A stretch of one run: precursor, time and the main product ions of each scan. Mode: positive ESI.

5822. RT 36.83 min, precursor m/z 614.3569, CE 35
	436.3715;0.102
	437.3402;0.171
	438.2751;0.271
	457.2368;0.094
	475.2108;0.082
	481.5007;0.183
	482.2934;0.179
	513.2702;0.357
	532.9698;0.157
	543.1808;0.187
	544.0500;0.083
	546.2286;0.092
	553.8950;0.087
	566.4750;0.128
	571.0665;0.105
	573.0717;0.149
	577.1700;0.396
	583.5176;0.159
	595.1968;1.000
	596.2793;0.673
	597.2898;0.145
	605.4109;0.103

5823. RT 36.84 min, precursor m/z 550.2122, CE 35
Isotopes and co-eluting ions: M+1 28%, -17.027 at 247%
	233.0502;0.052
	284.2269;0.043
	300.3025;0.042
	373.2183;0.039
	377.0861;0.177
	387.1911;0.038
	388.2015;0.074
	415.0701;0.041
	418.1079;0.049
	435.0190;0.030
	481.3024;0.031
	488.3495;0.035
	506.4517;0.030
	514.1241;0.270
	515.0788;0.085
	527.8612;0.071
	531.1946;0.035
	532.2777;1.000
	533.2873;0.037
	540.7211;0.071

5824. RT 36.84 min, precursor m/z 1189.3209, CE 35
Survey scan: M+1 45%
	815.4448;0.261
	879.2252;0.673
	907.7198;0.229
	958.1548;1.000
	1004.3978;0.211
	1034.4327;0.553
	1071.0093;0.283
	1161.3325;0.151

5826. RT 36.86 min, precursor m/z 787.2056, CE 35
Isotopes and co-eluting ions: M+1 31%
	287.1263;1.000
	288.1214;0.619
	289.1000;0.068

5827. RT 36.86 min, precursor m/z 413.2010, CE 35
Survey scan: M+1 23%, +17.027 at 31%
	159.1137;0.062
	163.0366;0.148
	186.9635;0.079
	205.2116;0.092
	231.1268;0.066
	233.1837;0.143
	238.1586;0.099
	251.1237;0.355
	281.1453;1.000
	286.9199;0.070
	291.7894;0.067
	295.0585;0.240
	301.3079;0.060
	329.3300;0.074
	367.1569;0.484
	369.3167;0.076
	372.1447;0.084
	377.2270;0.293
	385.2300;0.116
	394.3350;0.129
	395.2739;0.868
	403.7349;0.186

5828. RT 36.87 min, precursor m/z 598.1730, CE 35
	457.2657;0.048
	458.4124;0.078
	459.1677;0.171
	460.2754;0.062
	477.1896;0.073
	501.2337;0.032
	513.2520;0.058
	525.2843;0.031
	531.2401;0.092
	543.2166;0.058
	561.2285;0.178
	562.1795;0.072
	579.1722;1.000
	580.1780;0.315

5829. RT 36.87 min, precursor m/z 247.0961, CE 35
	163.0760;0.076
	174.9946;0.272
	201.0240;0.059
	229.1331;1.000

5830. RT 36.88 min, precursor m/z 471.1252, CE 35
	223.2749;0.053
	247.1089;0.171
	248.0527;0.040
	308.2549;0.040
	323.8922;0.059
	338.7320;0.082
	365.4503;0.047
	379.3367;0.044
	385.0317;0.035
	389.0508;0.041
	425.0924;0.160
	425.9014;0.041
	427.2297;1.000
	440.4436;0.048
	452.2440;0.373
	453.2443;0.193
	455.3036;0.036
	461.5615;0.071

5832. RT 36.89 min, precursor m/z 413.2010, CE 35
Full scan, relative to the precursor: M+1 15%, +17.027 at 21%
	159.1373;0.064
	163.0302;0.131
	193.1595;0.084
	214.1754;0.064
	250.2915;0.191
	251.1281;0.251
	269.1531;0.072
	281.1588;1.000
	287.1837;0.173
	294.9084;0.253
	301.2554;0.096
	317.1347;0.111
	332.0181;0.079
	348.0583;0.071
	367.0306;0.517
	369.2251;0.104
	377.0675;0.218
	385.1055;0.141
	394.2039;0.135
	395.3197;0.780
	396.2721;0.082
	403.9533;0.156

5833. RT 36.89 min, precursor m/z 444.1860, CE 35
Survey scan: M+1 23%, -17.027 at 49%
	237.1443;0.031
	247.0921;1.000
	264.8636;0.091
	408.6806;0.078
	426.2252;0.034
	426.9340;0.036

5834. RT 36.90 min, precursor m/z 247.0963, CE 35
	163.0805;0.068
	174.9939;0.275
	201.0645;0.061
	229.0498;1.000

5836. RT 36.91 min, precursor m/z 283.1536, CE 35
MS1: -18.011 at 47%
	108.8559;0.086
	123.1386;0.062
	133.1118;0.105
	147.0499;0.082
	149.0358;0.128
	157.1823;0.084
	161.1994;0.072
	163.0739;0.065
	173.0394;0.093
	175.0400;0.069
	187.0067;0.064
	191.0128;0.080
	193.1480;0.093
	223.0698;0.083
	225.0498;0.062
	229.1871;0.101
	237.1594;0.144
	241.0202;0.060
	247.0666;0.247
	255.1961;0.097
	265.1021;1.000
	274.3345;0.107

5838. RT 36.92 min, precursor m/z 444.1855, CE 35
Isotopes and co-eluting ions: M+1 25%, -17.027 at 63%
	229.0988;0.034
	247.0633;1.000
	265.0126;0.063
	408.3544;0.068
	409.0076;0.035
	425.3909;0.030
	426.2951;0.039

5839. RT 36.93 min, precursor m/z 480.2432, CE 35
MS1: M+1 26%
	283.0323;0.038
	294.9991;0.046
	296.0034;0.050
	300.0108;0.071
	301.1616;0.180
	317.1887;0.101
	318.9954;0.742
	337.1047;0.042
	349.2106;0.132
	360.2968;0.035
	361.1384;0.224
	403.1871;0.219
	404.0123;0.044
	421.3298;0.036
	422.1235;0.042
	423.0359;0.070
	433.0727;0.167
	435.0916;0.043
	445.3043;0.129
	463.1578;1.000
	464.3062;0.082
	472.1661;0.059

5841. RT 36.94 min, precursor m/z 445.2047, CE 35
	237.2458;0.102
	247.0666;1.000
	248.1580;0.714
	265.2853;0.067
	266.0036;0.055
	282.9746;0.109
	339.1070;0.048
	399.1100;0.048
	401.1892;0.063
	408.1824;0.045
	408.9630;0.093
	409.8337;0.070
	417.2671;0.061
	426.3746;0.177
	427.1653;0.208

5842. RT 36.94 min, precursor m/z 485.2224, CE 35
	146.9715;0.048
	275.1214;0.066
	305.1329;0.032
	320.6608;0.102
	323.0966;0.035
	333.0955;0.332
	335.1296;1.000
	339.1351;0.051
	353.3364;0.066
	354.2165;0.046
	355.2392;0.047
	449.2022;0.049
	466.5538;0.102
	467.2553;0.284

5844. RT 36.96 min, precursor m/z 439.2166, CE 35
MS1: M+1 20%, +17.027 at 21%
	127.1488;0.058
	192.1712;0.065
	276.1528;0.058
	277.0735;0.093
	305.8427;0.061
	306.9156;0.573
	323.1211;0.072
	325.2064;0.235
	333.1848;0.067
	354.3114;0.059
	358.2289;0.193
	359.4237;0.064
	375.1529;0.096
	379.2975;0.106
	391.2412;0.236
	393.1346;0.102
	396.3303;0.118
	403.2782;0.200
	409.2733;0.401
	421.2848;1.000
	422.3788;0.177
	429.8713;0.124

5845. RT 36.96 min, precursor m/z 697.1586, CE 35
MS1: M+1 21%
	287.0541;1.000
	329.2181;0.096
	449.1804;0.954
	473.1423;0.095
	517.2522;0.056
	535.1635;0.272
	630.8825;0.065
	653.3201;0.037
	661.1939;0.081
	678.3523;0.039
	679.2709;0.208

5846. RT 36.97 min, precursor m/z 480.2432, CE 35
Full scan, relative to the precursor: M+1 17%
	300.2123;0.048
	301.0812;0.133
	317.2660;0.110
	319.1727;0.878
	349.2310;0.099
	361.2035;0.126
	362.2166;0.043
	403.2698;0.133
	417.2732;0.043
	421.1143;0.048
	423.0885;0.168
	427.4608;0.030
	433.2790;0.098
	435.0609;0.062
	436.3738;0.037
	445.2598;0.272
	453.3083;0.037
	462.3744;0.080
	463.1933;1.000
	464.2271;0.084
	472.3853;0.078

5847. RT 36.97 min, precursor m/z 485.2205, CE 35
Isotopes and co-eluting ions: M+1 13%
	146.8423;0.042
	275.0596;0.033
	304.8464;0.045
	320.2704;0.041
	320.9783;0.067
	322.8350;0.047
	333.2211;0.318
	335.1260;1.000
	339.0578;0.062
	353.0830;0.083
	354.2762;0.078
	355.2230;0.036
	441.3625;0.060
	449.3637;0.037
	466.4129;0.091
	467.2737;0.329

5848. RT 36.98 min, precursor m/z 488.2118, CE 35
	152.0523;0.120
	170.0770;0.160
	434.2895;0.044
	452.2265;0.196
	470.2651;1.000

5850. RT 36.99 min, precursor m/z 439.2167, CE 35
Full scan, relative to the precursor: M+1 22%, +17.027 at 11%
	127.0288;0.048
	276.3114;0.056
	277.0453;0.104
	295.1105;0.091
	306.1561;0.114
	306.9002;0.422
	325.2725;0.218
	351.1860;0.070
	358.3481;0.265
	377.0920;0.063
	379.1144;0.104
	385.0970;0.048
	391.1959;0.120
	393.1751;0.096
	395.3136;0.055
	396.3495;0.086
	403.3410;0.181
	409.2321;0.281
	420.3951;0.658
	421.2328;1.000
	422.2114;0.168
	429.9657;0.088

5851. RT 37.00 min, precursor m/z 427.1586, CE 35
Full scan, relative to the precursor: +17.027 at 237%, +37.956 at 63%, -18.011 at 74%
	217.0974;0.091
	247.0811;0.299
	264.2715;0.132
	265.2059;1.000
	269.0848;0.094
	280.9374;0.133
	299.0839;0.229
	300.0974;0.098
	304.9739;0.095
	316.8951;0.262
	318.9799;0.344
	334.9802;0.233
	336.3459;0.118
	349.1268;0.149
	364.1159;0.075
	381.1816;0.080
	391.2502;0.087
	399.2767;0.107
	408.4968;0.114
	409.1860;0.429
	410.7108;0.108
	418.4674;0.075

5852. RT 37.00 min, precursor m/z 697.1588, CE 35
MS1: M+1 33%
	287.1591;1.000
	449.1245;0.869
	473.2770;0.056
	517.2175;0.073
	535.1024;0.203
	653.3146;0.031
	661.1876;0.070
	678.8478;0.138
	679.5419;0.081

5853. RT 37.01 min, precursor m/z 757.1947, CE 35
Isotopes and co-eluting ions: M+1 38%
	287.0879;1.000

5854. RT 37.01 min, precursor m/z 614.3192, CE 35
	273.1400;0.113
	415.2754;0.102
	434.4287;0.177
	435.1316;0.248
	437.5005;0.117
	451.0400;0.110
	476.4004;0.101
	481.2994;0.234
	485.3494;0.140
	528.4548;0.106
	533.0042;0.352
	570.1616;0.094
	572.9796;0.121
	578.2017;0.113
	579.8377;0.123
	588.7475;0.146
	592.4858;0.142
	595.1806;0.154
	596.2986;1.000
	597.2288;0.213
	602.9539;0.236
	604.6993;0.127

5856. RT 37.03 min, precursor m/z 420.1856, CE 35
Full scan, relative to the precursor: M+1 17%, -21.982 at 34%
	132.9221;0.045
	137.0291;0.039
	150.0292;0.032
	205.0809;0.039
	223.0432;0.423
	239.9993;0.049
	240.8517;0.210
	252.9564;0.096
	258.1437;0.054
	258.8137;0.469
	270.2449;0.046
	270.9323;0.203
	277.0729;0.047
	284.1871;0.061
	288.0849;0.065
	294.9028;1.000
	401.2666;0.039
	402.3010;0.188
	402.9844;0.080

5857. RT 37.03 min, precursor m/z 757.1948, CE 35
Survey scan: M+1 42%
	287.0587;1.000

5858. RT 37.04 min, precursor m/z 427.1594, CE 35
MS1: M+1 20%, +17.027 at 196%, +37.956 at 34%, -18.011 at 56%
	217.0091;0.208
	226.1652;0.081
	247.0480;0.164
	264.2507;0.126
	265.1763;1.000
	288.8641;0.089
	295.1617;0.094
	299.0236;0.244
	306.1014;0.084
	319.1464;0.829
	327.1891;0.209
	334.9594;0.207
	336.7924;0.112
	349.1636;0.092
	361.3737;0.188
	367.2415;0.108
	378.9698;0.091
	381.0807;0.115
	390.7032;0.137
	408.2268;0.120
	409.2187;0.479
	417.8564;0.128

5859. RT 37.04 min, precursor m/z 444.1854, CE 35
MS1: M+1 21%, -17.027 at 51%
	237.1483;0.117
	247.1056;1.000
	248.1604;1.000
	264.9220;0.205
	265.9077;0.072
	282.1566;0.047
	282.9655;0.104
	323.9464;0.132
	355.1297;0.031
	379.2380;0.031
	383.4461;0.030
	398.8531;0.096
	401.1153;0.100
	407.3152;0.033
	408.4409;0.063
	409.1741;0.100
	409.9346;0.048
	416.7202;0.031
	426.4173;0.140
	427.3084;0.343
	435.6568;0.080

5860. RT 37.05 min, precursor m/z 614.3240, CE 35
	435.1837;0.261
	436.2449;0.129
	437.2981;0.477
	438.3170;0.315
	464.5577;0.136
	481.3204;0.241
	482.3347;0.226
	484.2538;0.258
	533.1725;0.965
	547.5799;0.204
	556.7792;0.361
	568.2574;0.189
	569.7936;0.143
	571.1757;0.164
	574.2859;0.187
	577.3091;0.316
	589.3398;0.134
	595.4343;0.433
	596.3551;1.000
	597.3240;0.340
	598.8159;0.183
	605.2784;0.167

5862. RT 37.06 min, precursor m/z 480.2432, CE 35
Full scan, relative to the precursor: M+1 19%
	168.9818;0.054
	248.9567;0.043
	259.0899;0.098
	265.0243;0.045
	271.1067;0.050
	283.1986;0.093
	294.9086;0.488
	317.1129;0.568
	318.1279;1.000
	327.3044;0.056
	399.1567;0.075
	408.1044;0.055
	414.0632;0.154
	422.0627;0.330
	434.2397;0.046
	435.2138;0.074
	444.2019;0.176
	453.4541;0.055
	461.2039;0.117
	462.1873;0.311
	463.1182;0.046
	471.2975;0.086

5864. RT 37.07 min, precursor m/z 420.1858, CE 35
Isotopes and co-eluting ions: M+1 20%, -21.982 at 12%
	132.9923;0.055
	150.0149;0.045
	174.9857;0.031
	204.9949;0.076
	223.0001;0.570
	240.0619;0.047
	240.8116;0.208
	252.9617;0.079
	270.7874;0.287
	276.9381;0.048
	288.0427;0.064
	294.0829;0.074
	294.9871;1.000
	401.1794;0.055
	402.0712;0.110
	402.8074;0.281

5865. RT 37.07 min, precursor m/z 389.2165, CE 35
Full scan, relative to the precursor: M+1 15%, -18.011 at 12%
	173.1615;0.091
	191.1059;0.329
	209.0293;0.200
	227.0577;1.000
	370.4554;0.039
	371.3112;0.120

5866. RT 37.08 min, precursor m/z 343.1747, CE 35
	121.0349;0.042
	144.9871;0.076
	163.1259;1.000
	165.1346;0.030
	181.0367;0.601
	223.1263;0.089
	229.2083;0.035
	289.1159;0.040
	307.0867;0.136
	315.3857;0.038
	325.1989;0.299

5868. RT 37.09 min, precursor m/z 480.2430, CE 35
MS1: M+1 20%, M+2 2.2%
	249.1145;0.043
	258.0525;0.040
	258.7902;0.221
	265.1499;0.110
	283.2053;0.086
	294.8406;0.509
	312.9088;0.042
	317.2291;0.323
	318.2269;1.000
	348.3283;0.063
	399.3615;0.044
	414.2286;0.049
	422.1732;0.172
	436.4377;0.118
	443.3943;0.065
	444.3457;0.153
	445.1956;0.051
	447.7431;0.042
	460.4384;0.050
	462.1611;0.387
	463.3568;0.135
	470.8763;0.048

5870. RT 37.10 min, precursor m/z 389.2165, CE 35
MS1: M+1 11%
	149.0995;0.035
	163.1585;0.072
	173.1864;0.088
	191.1036;0.344
	209.0338;0.229
	227.0399;1.000
	371.2358;0.083

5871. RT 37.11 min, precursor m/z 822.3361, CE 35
	572.5230;0.151
	574.3718;0.369
	627.1606;0.117
	636.6328;0.193
	701.2988;0.318
	703.9527;0.300
	705.9153;0.375
	712.0940;0.423
	718.0272;0.278
	727.6476;0.121
	736.3607;0.258
	742.3825;0.141
	748.0627;1.000
	751.7217;0.637
	765.0698;0.104
	765.6739;0.151
	778.3536;0.496
	779.4105;0.345
	796.3547;0.117
	799.0845;0.216
	804.1175;0.200
	808.8568;0.224

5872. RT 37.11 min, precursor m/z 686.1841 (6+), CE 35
	584.4304;0.409
	588.9710;0.379
	610.4755;0.200
	637.4115;0.218
	674.1746;0.204
	701.9349;0.165
	712.0168;1.000
	718.1318;0.787
	749.5865;0.367
	751.7212;0.398
	755.8759;0.818
	775.8786;0.263
	779.6437;0.171
	790.2187;0.177
	793.4995;0.913
	796.9816;0.377
	823.1219;0.283
	861.4421;0.178
	871.8276;0.226
	880.8295;0.463
	915.3115;0.360
	924.3459;0.437

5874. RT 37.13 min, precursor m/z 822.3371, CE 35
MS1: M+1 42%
	554.3929;0.241
	580.0698;0.491
	599.0040;0.245
	640.4358;0.229
	665.6873;0.283
	669.2361;0.256
	671.6293;0.251
	703.9150;0.448
	707.9904;0.255
	711.8300;0.373
	735.6059;0.262
	736.4085;0.420
	742.5137;0.375
	748.0331;0.646
	751.5628;1.000
	755.4543;0.526
	756.6495;0.317
	774.4987;0.342
	778.2309;0.503
	792.7453;0.261
	800.9688;0.396
	804.4022;0.597

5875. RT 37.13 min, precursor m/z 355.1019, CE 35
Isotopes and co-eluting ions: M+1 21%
	144.9558;0.033
	162.9660;1.000
	193.0066;0.062

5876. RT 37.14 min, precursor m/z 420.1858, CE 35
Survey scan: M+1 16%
	149.9081;0.074
	222.9698;0.472
	224.0199;0.226
	240.8681;0.322
	241.9164;0.127
	252.8124;0.089
	257.1591;0.097
	258.8936;0.760
	259.8174;0.191
	270.8072;0.265
	271.8972;0.199
	277.0905;0.074
	288.2626;0.072
	292.1536;0.097
	294.3532;0.304
	294.9668;1.000
	296.0114;0.687
	375.0816;0.074
	377.2626;0.139
	402.2576;0.335
	403.1999;0.887
	404.2110;0.079

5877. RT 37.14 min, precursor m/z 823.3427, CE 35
	599.0795;0.185
	627.1335;0.036
	636.5602;0.062
	704.0923;0.067
	708.7165;0.050
	711.9385;0.062
	712.7236;0.047
	718.3723;0.044
	742.6285;0.039
	748.2144;0.270
	749.0519;0.038
	749.8755;0.085
	751.8853;1.000
	756.8956;0.036
	765.7254;0.077
	774.9664;0.060
	776.0440;0.127
	779.2921;0.134
	793.6022;0.043
	797.5071;0.061
	810.9546;0.045
	812.4134;0.040

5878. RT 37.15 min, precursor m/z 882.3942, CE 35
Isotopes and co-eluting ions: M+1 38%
	399.3525;0.306
	427.8983;0.401
	449.2900;0.271
	619.8623;0.271
	682.0214;0.288
	699.1878;0.625
	719.2593;0.422
	750.6575;0.688
	757.5156;0.322
	759.5565;0.239
	769.2982;0.727
	783.6913;0.381
	791.9150;0.679
	800.7151;0.294
	811.2697;0.257
	837.3017;0.760
	837.9020;0.510
	838.7472;0.892
	843.1813;0.954
	849.6494;1.000
	864.4040;0.485
	865.3477;0.322

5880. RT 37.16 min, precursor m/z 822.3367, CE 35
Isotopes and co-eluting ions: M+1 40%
	599.0242;0.097
	674.1120;0.045
	704.2179;0.098
	708.1059;0.099
	712.0737;0.133
	718.3972;0.057
	725.6229;0.041
	742.5308;0.071
	748.2599;0.282
	749.2043;0.051
	749.9393;0.091
	751.8878;1.000
	756.1985;0.089
	756.9776;0.052
	766.2966;0.053
	772.6096;0.053
	775.9890;0.125
	778.9843;0.062
	779.9773;0.084
	789.8234;0.041
	797.5117;0.065
	804.6136;0.076

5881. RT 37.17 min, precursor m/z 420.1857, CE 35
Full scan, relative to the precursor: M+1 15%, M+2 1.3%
	150.0394;0.067
	222.8751;0.297
	224.0087;0.539
	228.1270;0.068
	241.1609;0.182
	241.7986;0.130
	257.1428;0.097
	259.1898;0.617
	259.8624;0.282
	271.1182;0.075
	271.9102;0.101
	288.8640;0.064
	292.0742;0.124
	294.9305;0.733
	295.9423;1.000
	375.1167;0.073
	376.3857;0.063
	377.2954;0.195
	385.2575;0.080
	402.0796;0.157
	403.2116;0.824
	403.9846;0.234

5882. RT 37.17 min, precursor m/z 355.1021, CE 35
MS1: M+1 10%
	145.0172;0.032
	163.0821;1.000
	193.0720;0.062
	337.1370;0.052

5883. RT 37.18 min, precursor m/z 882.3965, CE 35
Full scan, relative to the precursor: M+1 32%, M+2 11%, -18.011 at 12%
	253.1912;0.183
	360.1028;0.355
	385.2800;0.168
	427.0853;0.197
	479.0286;0.504
	581.6340;0.438
	635.1369;0.379
	654.1321;1.000
	658.4706;0.214
	676.5455;0.281
	688.2071;0.217
	719.0061;0.391
	735.2720;0.466
	736.4285;0.366
	737.3254;0.611
	740.3959;0.173
	750.1701;0.170
	845.4686;0.533
	849.2548;0.891
	854.9319;0.269
	863.4233;0.181
	864.5438;0.341

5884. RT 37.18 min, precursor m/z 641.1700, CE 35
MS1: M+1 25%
	317.0735;0.277
	439.8466;0.039
	465.3260;0.030
	479.0913;1.000
	622.2321;0.071
	623.2444;0.066

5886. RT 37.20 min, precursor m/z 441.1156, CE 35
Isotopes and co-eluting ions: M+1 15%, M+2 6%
	201.1487;0.083
	261.2362;0.032
	278.9257;0.072
	288.2608;0.044
	309.0830;1.000
	319.1432;0.037
	326.7761;0.056
	337.3359;0.032
	352.2349;0.031
	359.1777;0.051
	376.2258;0.058
	381.3293;0.044
	396.0692;0.133
	405.1381;0.084
	422.3699;0.130
	423.3503;0.187

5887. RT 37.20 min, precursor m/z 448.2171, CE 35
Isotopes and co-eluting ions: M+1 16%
	178.0319;0.209
	222.9783;0.378
	249.0314;0.137
	268.2063;0.156
	285.1323;0.328
	286.2357;0.195
	294.9853;0.263
	300.1740;0.280
	301.1022;0.189
	316.1337;0.272
	324.3088;0.294
	382.2071;0.254
	387.0315;0.155
	403.0399;0.343
	412.9291;0.164
	417.1865;0.175
	426.9863;0.659
	428.1009;0.497
	429.2556;0.726
	430.2757;1.000
	431.4897;0.165
	439.3158;0.128

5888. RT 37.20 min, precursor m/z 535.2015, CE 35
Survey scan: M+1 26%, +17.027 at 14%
	197.1475;0.175
	287.0061;0.881
	324.1838;0.145
	334.3810;0.196
	353.1503;0.119
	354.1096;0.115
	359.0701;0.952
	359.7521;0.105
	366.2451;0.124
	372.2474;0.127
	401.1376;0.173
	403.8441;0.180
	414.3850;0.137
	473.3034;0.105
	490.7424;0.142
	499.3192;0.160
	504.4698;0.125
	507.7016;0.363
	510.7458;0.153
	516.1453;0.310
	517.2087;1.000
	526.0012;0.291

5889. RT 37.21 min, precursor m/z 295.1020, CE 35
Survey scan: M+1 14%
	97.0050;0.197
	114.9857;0.511
	126.9044;0.092
	132.9553;0.264
	145.0675;0.187
	169.0302;0.141
	175.1147;0.183
	179.1133;0.057
	194.9849;0.043
	196.0835;0.270
	205.0441;0.087
	217.0344;0.051
	235.1839;0.102
	241.0820;0.296
	249.0339;0.480
	250.2809;0.052
	252.1523;0.054
	258.9694;0.750
	266.1764;0.046
	267.1146;0.151
	277.1929;1.000
	287.3078;0.074

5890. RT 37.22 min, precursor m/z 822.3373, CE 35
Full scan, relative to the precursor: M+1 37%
	422.2453;0.047
	599.6022;0.098
	623.1853;0.041
	666.6414;0.037
	712.6128;0.127
	715.7687;0.051
	737.0576;0.068
	748.6475;0.108
	750.1910;0.055
	752.2038;1.000
	753.0071;0.039
	754.9632;0.044
	756.9125;0.069
	765.8887;0.118
	773.2859;0.038
	776.7243;0.131
	779.8972;0.097
	781.4152;0.051
	793.7383;0.064
	799.5923;0.040
	805.3661;0.044
	806.4346;0.053

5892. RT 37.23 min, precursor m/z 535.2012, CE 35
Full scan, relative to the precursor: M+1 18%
	197.1095;0.156
	287.1386;0.984
	317.0880;0.106
	354.1887;0.088
	359.1060;0.705
	372.2740;0.214
	373.1773;0.182
	387.2298;0.107
	389.2227;0.165
	422.4557;0.195
	430.4398;0.658
	442.3580;0.130
	449.4104;0.121
	457.0965;0.140
	465.2632;0.084
	472.0404;0.103
	486.8359;0.116
	491.2703;0.190
	505.0900;0.166
	516.3947;0.362
	517.2001;1.000
	526.4925;0.117

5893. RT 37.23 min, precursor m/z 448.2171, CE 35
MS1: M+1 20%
	153.9827;0.291
	223.0268;0.372
	259.0157;0.440
	285.1009;0.555
	295.0234;0.410
	299.1918;0.242
	300.0977;0.177
	316.2667;0.352
	317.0692;0.202
	319.1199;0.166
	325.2451;0.201
	367.3130;0.207
	401.4036;0.284
	403.2929;0.363
	404.2650;0.217
	412.3219;0.283
	427.0553;0.789
	428.0308;0.446
	429.2574;0.510
	430.2961;1.000
	431.3663;0.192
	439.0208;0.166

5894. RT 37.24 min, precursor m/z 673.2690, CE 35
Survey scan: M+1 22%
	245.1133;0.165
	280.9463;0.229
	339.3353;0.269
	396.3202;0.269
	408.9526;0.229
	457.0945;0.177
	480.9427;0.256
	493.1365;0.483
	497.3756;0.509
	504.2188;0.165
	517.7216;0.319
	526.5347;0.484
	541.3624;0.403
	544.3417;0.360
	570.7440;0.229
	613.1526;0.404
	626.5575;0.241
	629.5148;0.572
	641.3776;0.194
	651.1558;0.225
	655.3455;1.000
	661.2117;0.258

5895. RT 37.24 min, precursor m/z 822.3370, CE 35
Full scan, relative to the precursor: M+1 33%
	582.4527;0.073
	599.3675;0.126
	623.2988;0.091
	637.2393;0.102
	649.8702;0.049
	680.2678;0.048
	704.6840;0.088
	708.5272;0.053
	713.3499;0.107
	748.4982;0.259
	749.7121;0.066
	750.6315;0.052
	752.1113;1.000
	752.8222;0.134
	758.0551;0.052
	765.6043;0.052
	776.3608;0.248
	780.1174;0.290
	790.0475;0.100
	797.5436;0.255
	806.6883;0.053
	807.5572;0.093

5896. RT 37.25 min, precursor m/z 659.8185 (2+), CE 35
	297.2800;0.044
	359.2849;0.080
	458.4017;1.000
	459.4020;0.155
	508.8889;0.160
	509.5395;0.050
	559.1141;0.215
	564.4163;0.088
	565.0175;0.069
	573.4902;0.240
	615.4191;0.061
	617.3720;0.077
	651.1492;0.109
	688.4022;0.068
	702.4948;0.146
	831.5284;0.326
	832.6096;0.080
	843.3740;0.045
	861.4114;0.676
	862.5042;0.136
	959.6718;0.049
	1016.7541;0.041

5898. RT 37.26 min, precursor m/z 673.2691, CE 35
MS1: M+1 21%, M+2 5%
	211.1854;0.150
	403.3404;0.139
	423.2391;0.162
	432.4641;0.177
	493.0726;0.315
	497.2183;0.439
	530.2815;0.221
	534.9754;0.185
	544.0569;0.381
	553.1078;0.147
	588.6474;0.152
	608.2952;0.171
	614.6290;0.149
	615.4318;0.156
	622.4369;0.222
	629.2151;0.403
	636.0547;0.219
	639.9249;0.300
	654.3832;0.376
	655.4194;1.000
	656.4721;0.213
	657.1559;0.237

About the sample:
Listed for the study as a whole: Petroselinum crispum, blank sample
MS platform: LTQ-FT (Thermo Fisher Scientific)
Sample: cultivar: Paramount; tissue: shoot; organism: Petroselinum crispum
Study: LC-MS analysis of parsley
